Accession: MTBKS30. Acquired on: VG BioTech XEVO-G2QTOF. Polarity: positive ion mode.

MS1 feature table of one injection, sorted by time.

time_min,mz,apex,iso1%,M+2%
0.62,182.983,4.4e2,-,-
0.62,118.942,2.8e2,-,-
0.62,106.991,1.2e2,-,-
0.62,171.992,1.9e2,-,-
0.62,149.932,1.4e2,-,-
0.63,128.950,5.7e2,-,-
0.63,163.939,3.0e2,-,-
0.63,145.927,2.5e2,-,-
0.63,102.011,1.3e2,-,-
0.66,130.008,1.8e2,-,-
0.66,128.973,1.2e2,-,-
0.66,159.961,2.9e2,-,-
0.66,156.963,2.4e2,-,-
0.67,163.937,2.0e2,-,-
0.67,169.971,1.3e2,-,-
0.67,97.967,1.7e2,-,-
0.69,157.999,1.9e2,-,-
0.69,117.936,1.3e2,-,-
0.69,142.957,1.4e2,-,-
0.70,149.929,1.1e2,-,-
0.73,100.024,1.8e2,-,-
0.73,129.136,1.4e2,-,-
0.74,82.014,6.1e2,-,-
0.74,356.932,5.6e2,-,-
0.74,73.532,5.2e2,-,-
0.74,115.987,4.8e2,-,-
0.74,288.957,4.5e2,-,-
0.74,107.002,4.2e2,-,-
0.77,106.003,3.4e2,-,-
0.80,234.183,2.8e2,-,-
0.87,173.122,3.0e2,-,-
0.89,120.065,5.1e2,-,-
0.89,176.096,2.3e2,-,-
0.92,98.984,5.2e2,-,-
0.92,176.091,3.1e2,-,-
0.94,490.171,5.7e2,-,-
0.94,99.044,5.6e2,-,-
0.94,476.162,4.6e2,-,-
0.94,490.186,3.4e2,52,-
0.94,414.043,2.3e2,-,-
0.94,186.070,2.2e2,-,-
0.96,109.028,5.4e2,-,-
0.96,558.089,5.4e2,-,-
0.96,576.100,5.3e2,-,-
0.96,101.059,4.2e2,-,-
0.96,157.007,4.1e2,-,-
0.96,186.079,4.0e2,-,-
0.96,259.080,3.9e2,-,-
0.96,225.017,3.7e2,-,-
0.96,150.078,3.4e2,-,-
0.96,83.048,2.7e2,-,-
0.96,133.050,2.6e2,-,-
0.96,148.097,2.4e2,-,-
0.96,723.212,2.1e2,-,-
0.96,162.074,1.4e2,-,-
0.96,200.093,1.3e2,-,-
0.97,128.070,5.2e2,-,-
0.97,200.164,4.9e2,-,-
0.97,261.034,4.0e2,-,-
0.97,204.127,2.5e2,-,-
0.97,361.047,2.3e2,-,-
0.97,365.080,2.1e2,-,-
0.97,95.049,1.6e2,-,-
0.97,448.154,1.5e2,-,-
0.97,103.038,1.3e2,-,-
0.99,405.013,5.3e2,-,-
0.99,134.047,3.5e2,-,-
0.99,72.079,2.9e2,-,-
0.99,805.162,2.8e2,-,-
0.99,215.139,2.7e2,-,-
0.99,161.043,2.3e2,-,-
0.99,664.108,2.0e2,-,-
0.99,294.001,1.9e2,-,-
0.99,188.086,1.2e2,-,-
1.01,306.005,3.5e2,-,-
1.01,220.120,2.9e2,-,-
1.01,171.028,1.9e2,-,-
1.01,837.118,1.9e2,-,-
1.01,72.082,1.3e2,-,-
1.01,203.054,1.2e2,-,-
1.02,664.115,3.3e2,-,-
1.02,306.000,3.0e2,-,-
1.02,396.023,2.5e2,-,-
1.02,147.065,1.8e2,-,-
1.02,273.084,1.8e2,-,-
1.05,463.062,5.0e2,-,-
1.05,202.068,2.0e2,-,-
1.06,143.033,4.2e2,-,-
1.06,186.074,1.6e2,-,-
1.06,368.003,1.1e2,-,-
1.07,202.949,3.5e2,-,-
1.07,230.991,2.4e2,-,-
1.07,216.967,2.2e2,-,-
1.07,495.005,2.1e2,-,-
1.07,172.059,5.5e2,-,-
1.07,204.090,3.0e2,-,-
1.07,175.024,2.2e2,-,-
1.08,138.051,3.6e2,-,-
1.08,177.955,1.6e2,-,-
1.08,265.015,1.4e2,-,-
1.08,465.219,1.2e2,-,-
1.09,285.909,3.5e2,-,-
1.09,246.060,2.4e2,-,-
1.09,256.083,1.9e2,-,-
1.09,344.088,2.6e2,-,-
1.09,161.060,2.0e2,-,-
1.09,89.022,1.7e2,-,-
1.09,192.048,1.3e2,-,-
1.09,333.060,1.3e2,-,-
1.10,254.964,2.6e2,-,-
1.10,321.960,2.1e2,-,-
1.10,275.129,1.7e2,-,-
1.10,393.986,1.6e2,-,-
1.10,232.118,1.3e2,-,-
1.11,89.025,2.2e2,-,-
1.11,259.960,1.4e2,-,-
1.11,220.121,1.4e2,-,-
1.11,157.051,1.3e2,-,-
1.11,111.006,1.1e2,-,-
1.11,241.152,2.2e2,-,-
1.11,160.135,1.5e2,-,-
1.12,335.072,3.2e2,-,-
1.12,463.056,2.1e2,-,-
1.12,113.966,1.8e2,-,-
1.12,322.971,1.6e2,-,-
1.12,174.886,1.6e2,-,-
1.12,114.054,1.5e2,-,-
1.12,139.035,1.4e2,-,-
1.13,352.145,3.0e2,-,-
1.13,131.033,1.7e2,-,-
1.13,405.008,3.0e2,-,-
1.13,199.147,2.1e2,-,-
1.13,169.038,1.7e2,-,-
1.13,285.915,1.2e2,-,-
1.13,277.968,5.7e2,-,-
1.13,115.041,3.6e2,-,-
1.13,101.024,2.6e2,-,-
1.13,188.055,1.9e2,-,-
1.13,382.087,1.7e2,-,-
1.13,333.960,1.4e2,-,-
1.13,383.083,1.4e2,-,-
1.13,159.947,1.2e2,-,-
1.14,396.038,2.7e2,-,-
1.14,144.102,2.5e2,-,-
1.14,161.041,1.6e2,-,-
1.14,361.059,1.6e2,-,-
1.15,169.034,2.0e2,-,-
1.16,158.962,4.5e2,-,-
1.16,128.105,1.7e2,-,-
1.16,172.093,1.5e2,-,-
1.16,161.047,1.3e2,-,-
1.16,132.141,3.2e2,-,-
1.16,139.041,1.7e2,-,-
1.16,113.963,2.4e2,-,-
1.16,275.068,1.7e2,-,-
1.16,285.904,1.2e2,-,-
1.17,142.125,2.5e2,-,-
1.17,199.151,2.2e2,-,-
1.17,405.012,1.4e2,-,-
1.17,186.038,1.4e2,-,-
1.17,146.041,1.2e2,-,-
1.17,128.036,1.2e2,-,-
1.17,128.951,3.7e2,-,-
1.17,169.036,2.0e2,-,-
1.17,110.007,1.5e2,-,-
1.17,181.048,1.4e2,-,-
1.18,202.141,2.6e2,-,-
1.18,263.051,2.2e2,-,-
1.18,307.090,1.8e2,-,-
1.18,188.126,1.7e2,-,-
1.18,142.118,1.6e2,-,-
1.18,151.033,1.5e2,-,-
1.18,278.008,1.3e2,-,-
1.18,174.111,1.2e2,-,-
1.18,232.116,2.1e2,-,-
1.18,120.066,1.2e2,-,-
1.18,216.966,1.2e2,-,-
1.18,72.081,2.3e2,-,-
1.18,229.155,1.8e2,-,-
1.18,274.093,1.6e2,-,-
1.21,352.136,3.0e2,-,-
1.21,157.023,1.8e2,-,-
1.21,128.070,3.3e2,-,-
1.21,210.921,2.1e2,-,-
1.21,146.078,1.8e2,-,-
1.21,199.156,1.5e2,-,-
1.21,223.062,1.2e2,-,-
1.21,153.126,1.2e2,-,-
1.22,128.949,4.2e2,-,-
1.22,162.077,2.7e2,-,-
1.22,128.066,1.8e2,-,-
1.22,257.081,1.8e2,-,-
1.22,193.928,1.2e2,-,-
1.22,147.028,1.1e2,-,-
1.22,210.079,1.1e2,-,-
1.22,146.117,4.2e2,-,-
1.22,116.069,2.2e2,-,-
1.22,291.951,1.6e2,-,-
1.22,382.080,1.3e2,-,-
1.22,135.943,1.2e2,-,-
1.22,101.022,1.1e2,-,-
1.23,131.125,2.7e2,-,-
1.23,85.026,1.6e2,-,-
1.23,241.156,1.2e2,-,-
1.23,146.092,4.3e2,-,-
1.24,130.965,3.6e2,-,-
1.24,152.061,1.4e2,-,-
1.24,157.049,1.2e2,-,-
1.24,335.942,2.4e2,-,-
1.24,241.152,1.4e2,-,-
1.24,98.982,1.4e2,-,-
1.24,143.959,1.3e2,-,-
1.25,230.995,2.0e2,-,-
1.25,133.046,1.6e2,-,-
1.25,263.963,1.4e2,-,-
1.25,161.041,1.2e2,-,-
1.25,381.083,4.5e2,-,-
1.26,131.087,1.3e2,-,-
1.26,204.088,3.1e2,-,-
1.26,335.936,2.7e2,-,-
1.26,437.977,2.2e2,-,-
1.27,335.069,4.2e2,-,-
1.27,175.025,2.9e2,-,-
1.27,187.937,1.3e2,-,-
1.27,171.031,1.5e2,-,-
1.28,352.044,4.9e2,-,-
1.28,169.038,2.2e2,-,-
1.28,544.072,1.9e2,-,-
1.28,339.087,1.8e2,-,-
1.28,174.071,1.5e2,-,-
1.28,166.085,1.3e2,-,-
1.29,204.122,3.6e2,-,-
1.29,291.954,3.3e2,-,-
1.29,308.102,1.4e2,-,-
1.29,186.076,1.4e2,-,-
1.29,350.026,1.2e2,-,-
1.29,142.086,2.9e2,-,-
1.29,150.053,2.5e2,-,-
1.29,176.090,2.0e2,-,-
1.29,172.058,1.9e2,-,-
1.29,240.108,1.6e2,-,-
1.29,119.071,1.5e2,-,-
1.29,70.065,1.5e2,-,-
1.29,348.066,1.3e2,-,-
1.29,161.964,1.3e2,-,-
1.30,500.078,3.3e2,-,-
1.31,409.011,1.9e2,-,-
1.31,253.076,1.8e2,-,-
1.31,137.080,1.2e2,-,-
1.31,141.017,1.2e2,-,-
1.31,160.045,1.2e2,-,-
1.31,470.079,1.1e2,-,-
1.31,336.085,1.1e2,-,-
1.32,201.954,4.8e2,-,-
1.32,150.057,3.6e2,-,-
1.32,394.992,1.9e2,-,-
1.32,146.079,1.7e2,-,-
1.33,117.054,2.6e2,-,-
1.33,407.023,1.9e2,-,-
1.33,166.083,1.6e2,-,-
1.33,143.030,1.4e2,-,-
1.34,335.942,5.6e2,-,-
1.34,230.986,4.0e2,-,-
1.34,116.070,2.7e2,-,-
1.34,342.176,2.1e2,-,-
1.34,337.068,1.6e2,-,-
1.34,219.135,1.5e2,-,-
1.34,183.087,1.5e2,-,-
1.34,68.997,1.2e2,-,-
1.37,188.128,4.4e2,-,-
1.37,143.037,1.9e2,-,-
1.37,543.054,1.5e2,-,-
1.37,165.057,1.5e2,-,-
1.38,220.118,3.0e2,-,-
1.38,277.027,2.2e2,-,-
1.38,172.977,2.1e2,-,-
1.38,277.063,1.6e2,-,-
1.38,190.108,1.2e2,-,-
1.39,99.044,2.0e2,-,-
1.39,352.051,1.4e2,-,-
1.39,147.079,1.2e2,-,-
1.40,344.096,3.7e2,-,-
1.40,141.961,3.1e2,-,-
1.40,172.094,2.9e2,-,-
1.40,144.136,2.4e2,-,-
1.40,215.138,1.8e2,-,-
1.40,279.110,1.5e2,-,-
1.40,130.049,4.1e2,-,-
1.40,409.018,4.0e2,-,-
1.40,291.946,3.1e2,-,-
1.40,145.049,2.2e2,-,-
1.41,181.052,5.2e2,-,-
1.41,172.098,3.4e2,-,-
1.41,230.996,2.6e2,-,-
1.41,148.058,2.6e2,-,-
1.41,251.139,1.8e2,-,-
1.41,97.028,1.4e2,-,-
1.42,335.947,3.9e2,-,-
1.42,144.101,2.8e2,-,-
1.42,303.164,2.6e2,-,-
1.42,85.028,1.8e2,-,-
1.42,138.057,1.4e2,-,-
1.43,352.146,3.1e2,-,-
1.43,174.111,2.6e2,-,-
1.43,138.063,2.5e2,-,-
1.43,211.061,2.0e2,-,-
1.43,189.039,1.4e2,-,-
1.43,542.064,1.3e2,-,-
1.43,343.916,1.3e2,-,-
1.43,158.045,1.2e2,-,-
1.44,101.059,3.2e2,-,-
1.44,162.075,3.0e2,-,-
1.44,202.956,3.0e2,-,-
1.44,130.965,2.8e2,-,-
1.44,130.022,2.4e2,-,-
1.44,291.958,2.2e2,-,-
1.44,186.114,1.5e2,-,-
1.44,391.987,1.2e2,-,-
1.44,337.093,4.7e2,-,-
1.44,242.987,1.5e2,-,-
1.44,155.085,1.4e2,-,-
1.45,201.957,3.9e2,-,-
1.45,545.073,1.8e2,-,-
1.46,204.032,2.7e2,-,-
1.46,173.044,1.1e2,-,-
1.47,409.023,5.0e2,-,-
1.47,407.033,3.0e2,-,-
1.50,500.071,1.3e2,-,-
1.51,263.956,5.3e2,-,-
1.51,201.955,5.3e2,-,-
1.51,186.111,2.5e2,-,-
1.51,282.121,2.0e2,-,-
1.51,287.981,1.9e2,-,-
1.52,242.144,3.2e2,-,-
1.52,211.064,2.3e2,-,-
1.52,158.121,1.9e2,-,-
1.52,193.033,1.6e2,-,-
1.52,307.087,1.5e2,-,-
1.52,158.046,1.4e2,-,-
1.53,335.938,5.1e2,-,-
1.53,158.153,2.2e2,-,-
1.53,202.948,1.8e2,-,-
1.53,144.062,1.1e2,-,-
1.54,206.015,2.1e2,-,-
1.54,242.984,1.8e2,-,-
1.54,142.084,1.4e2,-,-
1.54,130.009,1.4e2,-,-
1.54,128.106,1.2e2,-,-
1.55,164.071,4.4e2,-,-
1.55,291.952,3.1e2,-,-
1.55,143.952,1.2e2,-,-
1.55,664.109,1.6e2,-,-
1.55,110.008,1.4e2,-,-
1.55,230.155,1.3e2,-,-
1.55,524.061,1.2e2,-,-
1.56,120.064,1.5e2,-,-
1.56,230.984,1.3e2,-,-
1.56,232.154,1.2e2,-,-
1.57,344.094,3.8e2,-,-
1.57,114.055,2.1e2,-,-
1.57,344.138,1.3e2,-,-
1.57,189.097,1.2e2,-,-
1.57,393.977,4.3e2,-,-
1.57,202.951,3.1e2,-,-
1.57,146.081,2.7e2,-,-
1.57,381.078,2.3e2,-,-
1.57,184.985,1.2e2,-,-
1.58,200.163,5.5e2,-,-
1.58,148.055,1.5e2,-,-
1.58,128.953,1.5e2,-,-
1.58,123.055,2.0e2,-,-
1.58,440.067,1.5e2,-,-
1.58,139.038,1.3e2,-,-
1.59,335.943,3.2e2,-,-
1.59,157.094,1.2e2,-,-
1.60,142.086,2.2e2,-,-
1.60,269.147,2.0e2,-,-
1.60,174.075,1.9e2,-,-
1.60,215.140,1.8e2,-,-
1.60,115.040,1.4e2,-,-
1.60,182.983,1.6e2,-,-
1.61,199.153,4.3e2,-,-
1.61,242.159,2.0e2,-,-
1.61,160.107,4.6e2,-,-
1.61,178.086,2.8e2,-,-
1.61,335.937,2.6e2,-,-
1.61,113.962,1.4e2,-,-
1.61,151.035,1.4e2,-,-
1.62,295.197,1.8e2,-,-
1.62,292.025,1.7e2,-,-
1.62,345.091,1.2e2,-,-
1.65,130.966,3.7e2,-,-
1.65,332.136,3.6e2,-,-
1.65,147.025,1.8e2,-,-
1.65,242.069,1.8e2,-,-
1.65,437.977,1.5e2,-,-
1.65,84.045,1.2e2,-,-
1.65,190.068,2.0e2,-,-
1.65,96.960,1.3e2,-,-
1.65,141.958,5.7e2,-,-
